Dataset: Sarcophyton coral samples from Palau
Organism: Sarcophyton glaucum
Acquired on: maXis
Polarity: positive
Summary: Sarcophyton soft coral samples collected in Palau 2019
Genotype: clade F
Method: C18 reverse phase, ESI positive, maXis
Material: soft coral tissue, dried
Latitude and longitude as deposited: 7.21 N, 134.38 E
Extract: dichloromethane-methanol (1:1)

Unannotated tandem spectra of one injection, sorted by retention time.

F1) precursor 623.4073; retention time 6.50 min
Abundant [>30%]: 477.985 540.003 558.016. Less abundant [10-30%]: 325.202 393.962 413.969 415.965 455.982 475.991 541.008.

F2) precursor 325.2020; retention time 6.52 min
Abundant [>30%]: 105.038 325.202. Less abundant [10-30%]: 93.037 95.051 107.055 119.054 121.071 147.091 157.075 186.201.

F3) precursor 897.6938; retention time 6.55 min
Abundant [>30%]: 317.293. Less abundant [10-30%]: 93.021 318.297. Low abundance [<10%]: 75.007 133.021 299.282 395.308 471.324.

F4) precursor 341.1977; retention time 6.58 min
Abundant [>30%]: 341.198. Less abundant [10-30%]: 133.073 339.180. Low abundance [<10%]: 95.015 149.069 161.106 163.955 171.092 185.107 264.253.

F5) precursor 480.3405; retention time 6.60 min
Abundant [>30%]: 308.318. Less abundant [10-30%]: 309.322 326.330. Low abundance [<10%]: 98.063 98.951 154.985 327.333 462.331 480.340.

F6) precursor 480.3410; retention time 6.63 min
Abundant [>30%]: 308.319. Less abundant [10-30%]: 309.322 326.330 480.339. Low abundance [<10%]: 98.063 98.952 154.985 310.324 327.335.

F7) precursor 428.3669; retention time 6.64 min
Abundant [>30%]: 84.993 428.367. Less abundant [10-30%]: 144.075 369.291. Low abundance [<10%]: 85.997 267.252 370.294.

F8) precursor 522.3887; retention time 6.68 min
Abundant [>30%]: 104.075 184.051 522.389. Less abundant [10-30%]: 86.061 124.970 181.003 240.082. Low abundance [<10%]: 105.078 166.039 185.055.

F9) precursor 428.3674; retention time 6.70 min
Abundant [>30%]: 84.993 428.367. Less abundant [10-30%]: 144.075 369.291. Low abundance [<10%]: 85.997 267.253 370.296.

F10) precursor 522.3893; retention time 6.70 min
Abundant [>30%]: 104.075 124.971 184.051 240.083 522.389. Less abundant [10-30%]: 86.061 181.003. Low abundance [<10%]: 105.078 166.039 185.054.

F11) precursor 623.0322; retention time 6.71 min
Abundant [>30%]: 540.003 623.032. Less abundant [10-30%]: 331.944 393.963 413.971 455.983 475.988 477.984 558.015. Low abundance [<10%]: 541.003.

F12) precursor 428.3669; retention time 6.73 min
Abundant [>30%]: 84.993 428.366. Less abundant [10-30%]: 144.075 369.290. Low abundance [<10%]: 85.997 267.252.

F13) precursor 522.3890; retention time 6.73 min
Abundant [>30%]: 104.075 124.971 184.051 522.389. Less abundant [10-30%]: 86.061 181.003 240.082. Low abundance [<10%]: 166.039 185.052 519.256.

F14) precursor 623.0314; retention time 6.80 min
Abundant [>30%]: 477.985 540.004 623.032. Less abundant [10-30%]: 393.963 415.966 455.982 475.988 558.016. Low abundance [<10%]: 413.969 541.007.

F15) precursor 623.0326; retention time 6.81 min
Abundant [>30%]: 540.004 623.032. Less abundant [10-30%]: 393.963 415.967 455.981 475.989 477.986 541.007 558.016. Low abundance [<10%]: 413.971.

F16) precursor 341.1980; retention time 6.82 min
Abundant [>30%]: 341.198. Less abundant [10-30%]: 339.180. Low abundance [<10%]: 145.073 149.072 157.075 159.091 161.105 169.080 173.110 175.090.

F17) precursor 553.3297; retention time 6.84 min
Abundant [>30%]: 121.071 157.076 169.077 171.092 181.078 183.094 196.103 197.111 211.128 553.330.

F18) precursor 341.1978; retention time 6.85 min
Abundant [>30%]: 341.199. Less abundant [10-30%]: 109.033 119.055 133.075 145.075 147.093 159.058 177.141 339.182. Low abundance [<10%]: 300.219.

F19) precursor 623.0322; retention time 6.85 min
Abundant [>30%]: 477.985 540.004 623.033. Less abundant [10-30%]: 393.962 415.967 455.983 475.990 558.016. Low abundance [<10%]: 413.971 541.004.

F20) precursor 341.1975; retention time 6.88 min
Abundant [>30%]: 341.198. Less abundant [10-30%]: 339.183. Low abundance [<10%]: 95.017 105.036 119.055 133.073 142.048 159.092 163.957 173.110.

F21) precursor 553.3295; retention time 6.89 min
Abundant [>30%]: 121.071 157.077 183.094 195.095 196.104 197.110 211.127 225.144 496.303 553.327.

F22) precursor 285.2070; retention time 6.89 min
Abundant [>30%]: 91.019 93.035 105.037 107.055 119.056 121.070 145.075 147.090 157.075 159.093.

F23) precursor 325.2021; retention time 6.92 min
Abundant [>30%]: 325.203. Less abundant [10-30%]: 84.925 143.059 147.090 189.081. Low abundance [<10%]: 101.054 135.088 151.085 163.046 282.299.

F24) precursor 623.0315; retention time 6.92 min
Abundant [>30%]: 540.004 623.032. Less abundant [10-30%]: 393.962 455.981 475.991 477.984 558.015. Low abundance [<10%]: 413.969 415.966 541.005.

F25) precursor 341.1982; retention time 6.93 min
Abundant [>30%]: 341.199. Less abundant [10-30%]: 163.952 181.966. Low abundance [<10%]: 121.069 133.074 147.089 155.060 177.140 197.111 339.178.

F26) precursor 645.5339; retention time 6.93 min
Abundant [>30%]: 264.253 280.249 502.495 503.497 520.505 521.508. Less abundant [10-30%]: 104.075 265.256 341.200 518.491.

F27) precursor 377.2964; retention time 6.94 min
Abundant [>30%]: 179.120. Less abundant [10-30%]: 180.124 377.296. Low abundance [<10%]: 123.051 193.136.

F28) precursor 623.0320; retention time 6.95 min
Abundant [>30%]: 477.984 540.003 558.014 623.032. Less abundant [10-30%]: 393.961 415.965 455.981 475.989. Low abundance [<10%]: 331.941 413.967.

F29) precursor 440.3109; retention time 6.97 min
Abundant [>30%]: 440.311. Less abundant [10-30%]: 376.310. Low abundance [<10%]: 152.043 166.060 222.129 236.143 360.315 361.317 377.312 425.286.

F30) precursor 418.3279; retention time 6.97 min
Abundant [>30%]: 336.315 354.326. Less abundant [10-30%]: 108.016 337.319 355.331. Low abundance [<10%]: 90.003.

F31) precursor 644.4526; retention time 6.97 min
Abundant [>30%]: 104.075 644.453. Less abundant [10-30%]: 132.073 264.253 502.495 520.506. Low abundance [<10%]: 280.249 341.198 503.498 521.510.

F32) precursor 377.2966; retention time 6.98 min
Abundant [>30%]: 123.051 179.120 321.230 377.296. Less abundant [10-30%]: 322.234. Low abundance [<10%]: 109.033 124.054 180.123 303.219 359.284.

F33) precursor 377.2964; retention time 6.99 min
Abundant [>30%]: 123.051 321.231 377.296. Less abundant [10-30%]: 179.120 322.234. Low abundance [<10%]: 109.033 135.052 137.069 303.217 359.285.

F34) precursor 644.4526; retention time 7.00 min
Abundant [>30%]: 104.075 264.253 502.496 520.506 644.453. Less abundant [10-30%]: 132.074 280.249 341.200 503.498 521.510.

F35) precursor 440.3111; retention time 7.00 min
Abundant [>30%]: 440.311. Less abundant [10-30%]: 376.310 377.307 421.265. Low abundance [<10%]: 107.055 152.040 194.095 323.191 360.313 422.268.

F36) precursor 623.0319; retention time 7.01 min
Abundant [>30%]: 477.985 540.003 623.032. Less abundant [10-30%]: 331.943 393.963 413.969 415.965 455.983 475.990 558.014.

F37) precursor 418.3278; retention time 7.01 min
Abundant [>30%]: 336.315 354.326. Less abundant [10-30%]: 108.016 337.313 355.332 399.278. Low abundance [<10%]: 149.106 161.110 331.200 400.278.

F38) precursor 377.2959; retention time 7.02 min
Abundant [>30%]: 123.051 179.120 321.231 377.296. Less abundant [10-30%]: 107.053 135.054 180.124 322.235 359.285. Low abundance [<10%]: 335.244.

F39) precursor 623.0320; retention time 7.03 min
Abundant [>30%]: 540.003 623.031. Less abundant [10-30%]: 393.962 413.970 415.967 455.982 475.989 477.984 558.014. Low abundance [<10%]: 541.007.

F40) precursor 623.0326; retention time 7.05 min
Abundant [>30%]: 540.003 623.032. Less abundant [10-30%]: 393.962 413.969 415.964 455.982 475.988 477.984 558.014. Low abundance [<10%]: 541.006.

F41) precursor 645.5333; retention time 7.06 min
Abundant [>30%]: 264.253 280.250 341.197 502.495 503.498 520.506 521.511. Less abundant [10-30%]: 500.478 518.490 522.515.

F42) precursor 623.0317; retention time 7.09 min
Abundant [>30%]: 325.202 540.004 623.032. Less abundant [10-30%]: 393.962 455.982 473.312 473.814 475.988 477.985 558.016.

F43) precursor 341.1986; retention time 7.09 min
Abundant [>30%]: 341.198. Less abundant [10-30%]: 105.037 107.054 133.074 155.012 162.982 257.088 315.149 323.154 331.179.

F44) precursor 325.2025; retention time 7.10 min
Abundant [>30%]: 325.202. Less abundant [10-30%]: 91.019 119.055 147.089 157.075. Low abundance [<10%]: 79.018 81.035 161.110 221.064 235.076.

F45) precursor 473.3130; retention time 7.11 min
Abundant [>30%]: 359.179 412.275. Less abundant [10-30%]: 95.053 322.193 331.203 341.171 377.190 413.277 471.323. Low abundance [<10%]: 241.057.

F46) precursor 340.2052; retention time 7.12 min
Abundant [>30%]: 93.035 95.055 105.037 139.002 145.076 181.964 285.208 311.181 338.242 338.332.

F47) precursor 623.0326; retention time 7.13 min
Abundant [>30%]: 540.004 623.032. Less abundant [10-30%]: 393.963 413.970 415.964 455.982 475.989 477.985 558.016. Low abundance [<10%]: 541.008.

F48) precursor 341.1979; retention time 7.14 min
Abundant [>30%]: 341.198. Less abundant [10-30%]: 107.052. Low abundance [<10%]: 109.070 149.071 163.956 175.126 181.966 199.978 285.206 339.192.

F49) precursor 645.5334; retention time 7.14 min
Abundant [>30%]: 264.253 280.249 341.199 502.494 503.498 520.506 521.509. Less abundant [10-30%]: 265.257 497.192 518.489.

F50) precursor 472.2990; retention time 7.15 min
Abundant [>30%]: 412.276 472.298. Less abundant [10-30%]: 369.349 413.280. Low abundance [<10%]: 97.066 135.087 145.074 312.295 437.340 455.344.

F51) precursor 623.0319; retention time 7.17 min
Abundant [>30%]: 477.985 540.004 623.032. Less abundant [10-30%]: 393.962 413.969 415.966 455.983 475.988 558.013. Low abundance [<10%]: 331.942.

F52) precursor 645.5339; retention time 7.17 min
Abundant [>30%]: 264.253 280.250 502.495 503.499 520.506 521.509. Less abundant [10-30%]: 265.256 341.198 500.481 518.491.

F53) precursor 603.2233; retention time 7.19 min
Abundant [>30%]: 498.201 499.207 527.205 528.208 603.224. Less abundant [10-30%]: 500.213 529.192 543.200 544.205. Low abundance [<10%]: 526.195.

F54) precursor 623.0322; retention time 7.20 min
Abundant [>30%]: 477.985 540.004 623.033. Less abundant [10-30%]: 393.965 455.983 475.988 558.017. Low abundance [<10%]: 331.942 413.971 415.965.

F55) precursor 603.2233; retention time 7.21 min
Abundant [>30%]: 498.202 499.208 500.214 527.204 528.208 603.223. Less abundant [10-30%]: 501.221 529.211 543.202 544.207.

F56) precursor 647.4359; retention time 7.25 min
Abundant [>30%]: 264.253 280.249 343.184 502.494 503.498 520.505 521.508. Less abundant [10-30%]: 265.255 361.193 522.514.

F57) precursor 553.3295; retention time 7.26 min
Abundant [>30%]: 121.071 133.073 145.073 157.075 171.093 195.095 196.102 211.127 319.194 553.328.

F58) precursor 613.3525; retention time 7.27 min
Abundant [>30%]: 121.071 157.075 171.093 211.129 225.145 319.194 553.329 554.332. Less abundant [10-30%]: 183.094 197.111.

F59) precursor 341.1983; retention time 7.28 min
Abundant [>30%]: 341.197. Less abundant [10-30%]: 95.050 133.075 145.074 339.180. Low abundance [<10%]: 131.058 145.945 157.075 161.103 193.034.

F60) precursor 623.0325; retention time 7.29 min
Abundant [>30%]: 540.003 623.031. Less abundant [10-30%]: 393.961 413.970 455.982 475.990 477.984 558.016. Low abundance [<10%]: 415.965 541.004.

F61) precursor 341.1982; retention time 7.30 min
Abundant [>30%]: 341.199. Less abundant [10-30%]: 107.052 145.941. Low abundance [<10%]: 105.039 147.089 185.114 211.128 264.245 267.194 285.206.

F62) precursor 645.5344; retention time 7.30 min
Abundant [>30%]: 264.253 280.250 502.494 503.500 520.505 521.509. Less abundant [10-30%]: 265.255 341.197 500.479 518.491.

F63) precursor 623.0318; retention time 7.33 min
Abundant [>30%]: 477.984 540.004 623.032. Less abundant [10-30%]: 393.963 413.969 455.983 475.989 558.014. Low abundance [<10%]: 331.941 415.964.

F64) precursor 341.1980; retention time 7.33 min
Abundant [>30%]: 341.198. Less abundant [10-30%]: 339.180. Low abundance [<10%]: 105.038 107.053 109.070 121.074 123.054 159.091 161.071 322.246.

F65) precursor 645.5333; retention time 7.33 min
Abundant [>30%]: 264.253 502.495 503.499 520.506 521.508. Less abundant [10-30%]: 265.257 280.248 341.198 500.478 518.489.

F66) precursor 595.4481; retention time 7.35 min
Abundant [>30%]: 309.206. Less abundant [10-30%]: 310.209 315.203. Low abundance [<10%]: 306.197 306.698 315.705 327.218 343.184 449.320 449.821.

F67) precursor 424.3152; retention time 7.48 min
Abundant [>30%]: 424.316. Less abundant [10-30%]: 360.314. Low abundance [<10%]: 136.045 150.063 178.097 206.131 220.150 361.317 409.290 422.300.

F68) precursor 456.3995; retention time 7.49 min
Abundant [>30%]: 84.993 456.400. Less abundant [10-30%]: 144.076 397.322. Low abundance [<10%]: 85.997 95.051 145.076 295.290 398.328 454.289.

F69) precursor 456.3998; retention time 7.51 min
Abundant [>30%]: 84.993 456.399. Less abundant [10-30%]: 144.075 397.324. Low abundance [<10%]: 85.996 95.051 109.069 295.288 398.325.

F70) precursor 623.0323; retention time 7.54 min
Abundant [>30%]: 477.984 540.003 623.032. Less abundant [10-30%]: 393.962 413.970 415.965 455.983 475.988 558.013 621.394.

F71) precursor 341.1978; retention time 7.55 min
Abundant [>30%]: 341.198. Less abundant [10-30%]: 105.038 339.182. Low abundance [<10%]: 93.035 109.035 147.093 163.087 163.954 173.108 181.961.

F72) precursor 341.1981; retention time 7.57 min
Abundant [>30%]: 341.198. Less abundant [10-30%]: 339.183. Low abundance [<10%]: 93.039 107.058 119.056 121.073 123.088 131.057 135.087 182.091.

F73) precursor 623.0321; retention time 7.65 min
Abundant [>30%]: 540.004 623.032. Less abundant [10-30%]: 331.942 393.963 413.970 415.965 455.982 475.988 477.984 558.015.

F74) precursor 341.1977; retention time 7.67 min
Abundant [>30%]: 341.199. Less abundant [10-30%]: 313.193 331.204. Low abundance [<10%]: 109.070 149.070 173.107 199.098 225.147 295.180 339.187.

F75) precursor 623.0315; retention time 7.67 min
Abundant [>30%]: 540.003 623.032. Less abundant [10-30%]: 393.962 455.981 475.988 477.985 558.015. Low abundance [<10%]: 413.969 415.965 541.006.

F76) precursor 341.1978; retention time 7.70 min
Abundant [>30%]: 313.194 331.206 341.197. Less abundant [10-30%]: 295.182 332.209 339.179. Low abundance [<10%]: 149.069 225.110 285.211 314.196.

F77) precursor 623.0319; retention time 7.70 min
Abundant [>30%]: 540.004 623.032. Less abundant [10-30%]: 331.943 393.963 413.968 455.982 475.988 477.985 541.007 558.015.

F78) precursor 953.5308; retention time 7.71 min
Abundant [>30%]: 953.531. Low abundance [<10%]: 184.054 485.357 588.563 639.394 641.429 651.304 652.302 705.358 951.570.

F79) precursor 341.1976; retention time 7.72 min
Abundant [>30%]: 341.197. Less abundant [10-30%]: 161.071 295.180 313.195 331.208. Low abundance [<10%]: 95.051 109.034 145.071 147.089 296.187.

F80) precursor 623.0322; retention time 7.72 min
Abundant [>30%]: 540.004 623.031. Less abundant [10-30%]: 393.963 415.965 455.982 475.988 477.985 541.009 558.015. Low abundance [<10%]: 413.970.

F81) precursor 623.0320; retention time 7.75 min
Abundant [>30%]: 477.985 540.004 623.031. Less abundant [10-30%]: 393.961 413.969 415.965 455.982 475.989 558.014. Low abundance [<10%]: 331.942.

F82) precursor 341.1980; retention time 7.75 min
Abundant [>30%]: 341.199. Less abundant [10-30%]: 131.056. Low abundance [<10%]: 119.022 119.054 121.072 135.090 149.068 159.090 267.193 295.189.

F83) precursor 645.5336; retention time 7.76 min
Abundant [>30%]: 264.253 280.248 502.495 503.499 520.506 521.509 522.520. Less abundant [10-30%]: 341.199 500.478 518.490.

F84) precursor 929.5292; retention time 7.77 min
Abundant [>30%]: 929.529. Low abundance [<10%]: 184.051 566.548 567.549 653.312 654.317 679.333 680.336 767.471 768.480.

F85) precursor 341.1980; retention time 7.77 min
Abundant [>30%]: 341.198. Less abundant [10-30%]: 339.176. Low abundance [<10%]: 95.017 119.057 123.050 159.091 163.951 171.093 177.142 285.173.

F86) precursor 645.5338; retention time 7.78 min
Abundant [>30%]: 264.253 280.249 502.494 503.497 520.505 521.509 522.519. Less abundant [10-30%]: 265.255 500.478 518.491.

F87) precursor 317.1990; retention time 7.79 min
Abundant [>30%]: 93.035 105.038 107.054 119.054 133.072 145.074 157.077 161.071 171.093 175.089.

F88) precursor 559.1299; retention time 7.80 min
Abundant [>30%]: 559.129. Low abundance [<10%]: 147.090 223.046 225.037 285.999 301.045 356.060 357.060 556.351 557.340.

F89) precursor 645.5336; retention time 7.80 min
Abundant [>30%]: 264.253 280.249 502.496 503.497 520.507 521.508 522.520. Less abundant [10-30%]: 341.198 500.480 518.489.

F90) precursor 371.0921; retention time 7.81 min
Abundant [>30%]: 266.984 284.995 299.052. Less abundant [10-30%]: 73.010 267.986 268.961 281.036 285.994 286.990 300.049.

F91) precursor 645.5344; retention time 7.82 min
Abundant [>30%]: 264.253 280.248 502.494 503.496 520.505 521.510 522.519. Less abundant [10-30%]: 341.198 500.478 518.489.

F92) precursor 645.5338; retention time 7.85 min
Abundant [>30%]: 264.254 280.249 502.496 503.498 520.505 521.509 522.519. Less abundant [10-30%]: 265.255 518.490 643.434.

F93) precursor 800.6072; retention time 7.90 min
Abundant [>30%]: 184.051 800.607. Less abundant [10-30%]: 104.075 185.054. Low abundance [<10%]: 132.075 797.627 798.643.

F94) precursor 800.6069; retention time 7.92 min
Abundant [>30%]: 184.051 800.608. Less abundant [10-30%]: 104.075 185.053. Low abundance [<10%]: 132.074 178.082 797.637.

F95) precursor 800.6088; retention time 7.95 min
Abundant [>30%]: 184.051 800.607. Less abundant [10-30%]: 104.074. Low abundance [<10%]: 132.074 178.083 185.053 186.057 797.629 798.626.

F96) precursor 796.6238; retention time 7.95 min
Abundant [>30%]: 184.051. Low abundance [<10%]: 104.074 185.053 793.568 796.626.

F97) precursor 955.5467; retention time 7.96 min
Abundant [>30%]: 955.546. Less abundant [10-30%]: 679.333. Low abundance [<10%]: 184.052 390.026 517.269 518.486 680.338 681.336 793.492 794.489.

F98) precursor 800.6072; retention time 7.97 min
Abundant [>30%]: 184.051 800.606. Less abundant [10-30%]: 104.075. Low abundance [<10%]: 132.074 185.054 797.629 798.627.

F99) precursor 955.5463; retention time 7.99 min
Abundant [>30%]: 955.546. Low abundance [<10%]: 333.232 541.366 653.320 654.322 679.333 680.341 681.344 793.482 794.492.

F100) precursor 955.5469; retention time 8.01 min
Abundant [>30%]: 955.546. Low abundance [<10%]: 307.215 518.497 541.368 653.315 654.319 705.351 706.356 793.494 794.501.
